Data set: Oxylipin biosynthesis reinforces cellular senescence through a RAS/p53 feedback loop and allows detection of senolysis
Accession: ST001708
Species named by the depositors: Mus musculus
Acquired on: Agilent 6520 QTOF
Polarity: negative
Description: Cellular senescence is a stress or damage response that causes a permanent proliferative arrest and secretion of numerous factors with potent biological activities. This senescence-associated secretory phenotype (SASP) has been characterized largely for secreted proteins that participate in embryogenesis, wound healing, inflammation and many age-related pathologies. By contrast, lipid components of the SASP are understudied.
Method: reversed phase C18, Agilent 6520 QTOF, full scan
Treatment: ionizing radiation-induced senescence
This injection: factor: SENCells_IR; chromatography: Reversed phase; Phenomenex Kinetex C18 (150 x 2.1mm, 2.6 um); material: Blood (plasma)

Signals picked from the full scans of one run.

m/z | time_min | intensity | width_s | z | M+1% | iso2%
854.598 | 30.35 | 1.5e3 | 9 | - | - | -
756.562 | 30.35 | 1.4e3 | 16 | - | - | -
708.512 | 30.35 | 1.3e3 | 7 | - | - | -
872.556 | 30.35 | 1.2e3 | 44 | - | - | -
679.584 | 30.35 | 1.2e3 | 7 | - | - | -
623.495 | 30.35 | 1.2e3 | 11 | - | - | -
523.397 | 30.35 | 9.8e2 | 10 | - | - | -
718.569 | 30.35 | 9.8e2 | 11 | - | - | -
311.280 | 30.37 | 2.2e3 | 9 | - | - | -
713.605 | 30.37 | 1.8e3 | 41 | - | - | -
184.177 | 30.37 | 1.3e3 | 41 | - | - | -
936.112 | 30.37 | 1.1e3 | 181 | - | - | -
647.586 | 30.37 | 1.0e3 | 16 | - | - | -
773.022 | 30.39 | 1.3e3 | 142 | - | - | -
282.250 | 30.39 | 8.4e2 | 12 | - | - | -
747.516 | 30.40 | 2.1e3 | 8 | - | - | -
826.603 | 30.40 | 2.0e3 | 54 | - | - | -
771.649 | 30.40 | 1.8e3 | 53 | - | - | -
777.623 | 30.40 | 1.7e3 | 15 | - | - | -
818.571 | 30.40 | 1.6e3 | 40 | - | - | -
715.588 | 30.40 | 1.2e3 | 19 | - | - | -
288.995 | 30.40 | 7.9e2 | 12 | - | - | -
749.554 | 30.42 | 2.2e3 | 12 | - | - | -
211.133 | 30.42 | 1.8e3 | 6 | - | - | -
826.619 | 30.42 | 1.3e3 | 21 | - | - | -
167.105 | 30.42 | 1.3e3 | 18 | - | - | -
665.568 | 30.42 | 9.6e2 | 13 | - | - | -
801.603 | 30.42 | 9.0e2 | 9 | - | - | -
171.101 | 30.44 | 2.1e3 | 58 | - | - | -
325.237 | 30.44 | 1.8e3 | 12 | - | - | -
432.340 | 30.44 | 1.2e3 | 74 | - | - | -
775.682 | 30.44 | 1.0e3 | 12 | - | - | -
795.573 | 30.44 | 9.9e2 | 12 | - | - | -
587.318 | 30.45 | 1.9e3 | 12 | - | - | -
823.643 | 30.45 | 1.2e3 | 21 | - | - | -
951.679 | 30.45 | 1.1e3 | 11 | - | - | -
729.612 | 30.45 | 1.0e3 | 18 | - | - | -
1021.751 | 30.45 | 9.6e2 | 14 | - | - | -
1135.715 | 30.47 | 1.5e3 | 53 | 1 | 78 | -
719.593 | 30.47 | 7.6e2 | 5 | - | - | -
155.104 | 30.49 | 2.2e3 | 41 | - | - | -
720.501 | 30.49 | 1.5e3 | 51 | - | - | -
752.562 | 30.49 | 1.4e3 | 24 | - | - | -
167.140 | 30.49 | 9.5e2 | 9 | - | - | -
772.654 | 30.49 | 8.9e2 | 36 | - | - | -
209.187 | 30.49 | 7.7e2 | 9 | - | - | -
147.071 | 30.49 | 7.6e2 | 9 | - | - | -
780.563 | 30.50 | 1.4e3 | 63 | - | - | -
1023.763 | 30.50 | 1.2e3 | 12 | - | - | -
708.499 | 30.50 | 1.1e3 | 10 | - | - | -
492.363 | 30.50 | 1.0e3 | 15 | - | - | -
683.197 | 30.50 | 9.8e2 | 17 | - | - | -
848.673 | 30.50 | 9.0e2 | 9 | - | - | -
717.562 | 30.52 | 1.4e3 | 9 | - | - | -
577.521 | 30.54 | 1.6e3 | 20 | - | - | -
165.091 | 30.54 | 1.1e3 | 27 | - | - | -
645.569 | 30.54 | 9.6e2 | 9 | - | - | -
633.584 | 30.54 | 8.9e2 | 9 | - | - | -
749.533 | 30.55 | 2.1e3 | 10 | - | - | -
807.624 | 30.55 | 1.4e3 | 9 | - | - | -
777.442 | 30.55 | 1.3e3 | 4 | - | - | -
835.664 | 30.55 | 1.3e3 | 16 | - | - | -
849.651 | 30.55 | 1.3e3 | 13 | - | - | -
877.688 | 30.55 | 1.2e3 | 11 | - | - | -
892.598 | 30.55 | 1.0e3 | 11 | - | - | -
171.067 | 30.57 | 1.7e3 | 22 | - | - | -
875.146 | 30.57 | 9.6e2 | 35 | - | - | -
165.124 | 30.57 | 9.3e2 | 12 | - | - | -
678.611 | 30.57 | 8.5e2 | 9 | - | - | -
707.590 | 30.57 | 7.9e2 | 17 | - | - | -
185.962 | 30.57 | 7.9e2 | 12 | - | - | -
174.967 | 30.59 | 2.1e3 | 28 | - | - | -
702.550 | 30.59 | 1.9e3 | 7 | - | - | -
167.103 | 30.59 | 1.3e3 | 7 | - | - | -
93.032 | 30.59 | 9.6e2 | 12 | - | - | -
635.441 | 30.61 | 1.9e3 | 18 | - | - | -
888.573 | 30.61 | 1.7e3 | 30 | - | - | -
749.545 | 30.62 | 1.7e3 | 8 | - | - | -
137.060 | 30.62 | 1.6e3 | 103 | - | - | -
695.408 | 30.62 | 1.1e3 | 9 | - | - | -
802.593 | 30.62 | 7.6e2 | 19 | - | - | -
330.290 | 30.64 | 1.7e3 | 45 | - | - | -
151.110 | 30.64 | 1.4e3 | 49 | - | - | -
465.443 | 30.64 | 1.3e3 | 9 | - | - | -
1136.716 | 30.64 | 1.1e3 | 41 | - | - | -
535.475 | 30.64 | 8.2e2 | 15 | - | - | -
825.611 | 30.66 | 2.3e3 | 16 | - | - | -
704.594 | 30.66 | 2.1e3 | 39 | - | - | -
850.600 | 30.66 | 1.3e3 | 9 | - | - | -
709.544 | 30.66 | 1.3e3 | 8 | - | - | -
734.510 | 30.66 | 1.2e3 | 10 | - | - | -
538.505 | 30.67 | 1.5e3 | 27 | - | - | -
147.068 | 30.67 | 8.7e2 | 16 | - | - | -
143.069 | 30.69 | 1.9e3 | 44 | - | - | -
190.945 | 30.69 | 1.3e3 | 27 | - | - | -
713.055 | 30.69 | 1.2e3 | 237 | - | - | -
691.578 | 30.69 | 1.1e3 | 18 | - | - | -
160.085 | 30.69 | 1.1e3 | 39 | - | - | -
693.575 | 30.71 | 1.6e3 | 18 | - | - | -
823.637 | 30.71 | 1.4e3 | 9 | - | - | -
